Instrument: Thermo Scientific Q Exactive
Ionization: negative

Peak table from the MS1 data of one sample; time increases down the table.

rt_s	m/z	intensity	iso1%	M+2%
263	99.020	3.2e4	-	-
263	269.139	3.0e4	-	-
263	154.051	2.9e4	-	-
263	138.020	2.7e5	-	-
263	166.014	1.9e5	-	-
263	231.087	1.7e5	-	-
263	102.020	1.2e5	-	-
263	165.030	9.3e4	-	-
263	164.042	9.1e4	-	-
263	105.961	5.6e4	-	-
263	373.187	4.7e4	-	-
263	245.139	4.4e4	-	-
263	98.949	4.2e4	-	-
263	137.987	3.8e4	-	-
263	137.072	3.6e4	-	-
263	173.009	3.2e4	-	-
263	224.023	2.8e4	-	-
264	135.971	1.9e5	-	-
264	124.991	1.4e5	-	-
264	109.041	1.4e5	-	-
264	123.057	1.3e5	-	-
264	122.025	8.4e4	-	-
264	331.176	8.0e4	-	-
264	83.001	7.3e4	-	-
264	299.150	6.7e4	-	-
264	95.050	6.6e4	-	-
264	271.119	5.7e4	-	-
264	151.051	5.1e4	-	-
264	421.244	4.9e4	-	-
264	195.077	4.7e4	-	-
264	259.155	4.1e4	-	-
264	281.098	4.1e4	-	-
264	196.011	4.0e4	-	-
264	359.171	3.6e4	-	-
264	329.161	3.6e4	-	-
264	449.239	3.5e4	-	-
264	224.166	3.5e4	-	-
264	417.213	3.3e4	-	-
264	351.166	3.2e4	-	-
264	346.260	3.1e4	-	-
264	477.270	3.0e4	-	-
264	121.066	2.8e4	-	-
264	158.072	2.8e4	-	-
264	259.119	3.0e5	14	-
264	113.061	2.9e5	-	-
264	125.004	1.6e5	-	-
264	150.002	1.5e5	-	-
264	273.134	1.1e5	-	-
264	241.108	9.7e4	-	-
264	81.953	7.2e4	-	-
264	219.087	7.1e4	-	-
264	85.004	5.9e4	-	-
264	94.030	5.6e4	-	-
264	87.020	5.4e4	-	-
264	405.213	4.9e4	-	-
264	125.061	4.9e4	-	-
264	257.103	4.2e4	-	-
264	140.987	4.1e4	-	-
264	121.072	4.0e4	-	-
264	280.957	3.9e4	-	-
264	319.176	3.8e4	-	-
264	221.155	3.5e4	-	-
264	109.066	3.5e4	-	-
264	108.022	3.4e4	-	-
264	393.213	3.2e4	-	-
264	213.113	3.1e4	-	-
265	114.056	2.8e5	-	-
265	198.075	2.8e5	-	-
265	190.036	2.1e5	-	-
265	277.129	1.9e5	-	-
265	159.887	1.4e5	-	-
265	215.051	1.2e5	-	-
265	180.030	1.0e5	-	-
265	184.098	9.0e4	-	-
265	137.991	8.4e4	-	-
265	335.171	8.1e4	-	-
265	147.030	8.1e4	-	-
265	163.024	8.1e4	-	-
265	301.166	8.0e4	-	-
265	275.150	8.0e4	-	-
265	111.045	7.6e4	-	-
265	122.061	7.4e4	-	-
265	150.921	7.1e4	-	-
265	275.114	6.9e4	-	-
265	83.049	6.8e4	-	-
265	108.046	6.4e4	-	-
265	164.984	5.8e4	-	-
265	201.049	5.4e4	-	-
265	177.092	5.2e4	-	-
265	307.140	4.6e4	-	-
265	359.208	4.5e4	-	-
265	345.192	4.3e4	-	-
265	83.050	4.2e4	-	-
265	389.218	4.0e4	-	-
265	212.031	3.9e4	-	-
265	199.009	3.8e4	-	-
265	235.119	3.8e4	-	-
265	352.213	3.6e4	-	-
265	197.082	3.6e4	-	-
265	315.181	3.5e4	-	-
265	368.156	3.5e4	-	-
265	225.113	3.4e4	-	-
265	343.176	3.4e4	-	-
265	263.150	3.4e4	-	-
265	340.924	3.3e4	-	-
265	285.134	3.3e4	-	-
265	442.193	3.1e4	-	-
265	142.998	3.1e4	-	-
265	183.037	3.0e4	-	-
265	287.114	2.8e4	-	-
266	140.964	2.8e5	-	-
266	97.066	2.2e5	-	-
266	99.045	1.7e5	-	-
266	135.045	1.5e5	-	-
266	203.092	1.3e5	-	-
266	317.160	1.3e5	-	-
266	161.082	1.3e5	-	-
266	217.108	1.2e5	-	-
266	459.327	1.1e5	44	-
266	245.103	1.1e5	-	-
266	305.161	1.1e5	-	-
266	291.145	1.0e5	-	-
266	289.129	9.9e4	-	-
266	95.025	9.2e4	-	-
266	333.156	9.1e4	-	-
266	187.003	7.9e4	-	-
266	198.954	7.8e4	-	-
266	191.020	7.5e4	-	-
266	375.202	7.4e4	-	-
266	347.171	7.4e4	-	-
266	167.071	7.2e4	-	-
266	379.197	7.2e4	-	-
266	191.092	6.7e4	-	-
266	303.145	6.6e4	-	-
266	315.145	6.4e4	-	-
266	136.040	6.4e4	-	-
266	110.025	6.1e4	-	-
266	180.033	6.0e4	-	-
266	139.076	6.0e4	-	-
266	261.134	6.0e4	-	-
266	419.229	5.0e4	-	-
266	257.139	4.9e4	-	-
266	357.192	4.7e4	-	-
266	212.060	4.6e4	-	-
266	426.198	4.2e4	-	-
266	185.093	4.1e4	-	-
266	196.025	4.0e4	-	-
266	283.155	3.9e4	-	-
266	139.051	3.8e4	-	-
266	403.234	3.8e4	-	-
266	80.965	3.7e4	-	-
266	168.030	3.7e4	-	-
266	331.140	3.7e4	-	-
266	234.150	3.6e4	-	-
266	165.067	3.6e4	-	-
266	176.984	3.6e4	-	-
266	287.150	3.6e4	-	-
266	219.124	3.4e4	-	-
266	205.004	3.3e4	-	-
266	289.166	3.2e4	-	-
266	377.218	3.2e4	-	-
266	327.181	3.1e4	-	-
266	158.127	3.0e4	-	-
266	401.218	2.9e4	-	-
266	301.129	2.9e4	-	-
266	178.089	2.8e4	-	-
266	140.072	2.8e4	-	-
266	177.077	2.2e5	-	-
266	124.984	2.1e5	-	-
266	265.075	1.4e5	-	-
266	233.103	1.1e5	-	-
266	129.019	9.6e4	-	-
266	363.203	9.4e4	-	-
266	147.066	7.4e4	-	-
266	361.187	7.1e4	-	-
266	105.955	6.4e4	-	-
266	137.061	6.2e4	-	-
266	139.015	6.1e4	-	-
266	321.155	5.7e4	-	-
266	391.198	5.4e4	-	-
266	319.140	4.5e4	-	-
266	109.030	4.3e4	-	-
266	200.093	4.2e4	-	-
266	236.096	4.1e4	-	-
266	415.234	4.0e4	-	-
266	163.015	4.0e4	-	-
266	437.239	3.9e4	-	-
266	303.181	3.9e4	-	-
266	387.203	3.8e4	-	-
266	333.192	3.7e4	-	-
266	152.919	3.3e4	-	-
266	433.244	3.3e4	-	-
266	227.129	3.0e4	-	-
266	153.982	3.0e4	-	-
266	140.035	2.8e4	-	-
267	146.025	6.6e4	-	-
267	133.992	5.7e4	-	-
267	254.106	4.0e4	-	-
267	345.155	4.0e4	-	-
267	321.192	3.8e4	-	-
